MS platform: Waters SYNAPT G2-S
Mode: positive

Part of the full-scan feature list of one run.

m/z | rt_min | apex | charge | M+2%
258.887 | 8.33 | 1.2e3 | - | -
1039.630 | 8.33 | 7.1e2 | - | -
1169.511 | 8.33 | 6.6e2 | - | -
268.263 | 8.34 | 1.5e3 | - | -
372.309 | 8.34 | 1.1e3 | - | -
104.009 | 8.36 | 8.5e2 | - | -
1100.313 | 8.36 | 6.5e2 | - | -
1120.307 | 8.36 | 5.0e2 | - | -
277.178 | 8.38 | 5.7e2 | - | -
984.909 | 8.41 | 6.9e2 | - | -
111.968 | 8.41 | 6.8e2 | - | -
1099.547 | 8.41 | 5.9e2 | - | -
318.300 | 8.42 | 1.7e3 | - | -
172.170 | 8.42 | 1.4e3 | - | -
934.822 | 8.42 | 8.4e2 | - | -
1100.490 | 8.42 | 8.2e2 | - | -
1098.957 | 8.42 | 8.1e2 | - | -
1112.497 | 8.44 | 7.5e2 | - | -
179.107 | 8.44 | 7.5e2 | - | -
935.514 | 8.46 | 8.7e2 | - | -
423.234 | 8.46 | 6.9e2 | - | -
350.253 | 8.47 | 1.2e3 | - | -
439.208 | 8.47 | 6.4e2 | - | -
140.951 | 8.47 | 4.5e2 | - | -
156.890 | 8.47 | 4.0e2 | - | -
348.989 | 8.49 | 1.5e3 | - | -
350.986 | 8.49 | 1.4e3 | - | -
1112.380 | 8.49 | 6.1e2 | - | -
184.885 | 8.51 | 1.1e3 | - | -
316.320 | 8.51 | 1.1e3 | - | -
1099.606 | 8.51 | 8.1e2 | - | -
158.097 | 8.51 | 5.9e2 | - | -
1180.590 | 8.51 | 5.9e2 | - | -
131.974 | 8.53 | 1.7e3 | - | -
130.159 | 8.53 | 4.6e2 | - | -
448.201 | 8.55 | 9.6e2 | - | -
133.975 | 8.55 | 6.4e2 | - | -
237.146 | 8.55 | 5.1e2 | - | -
150.112 | 8.55 | 5.0e2 | - | -
255.232 | 8.57 | 1.9e3 | - | -
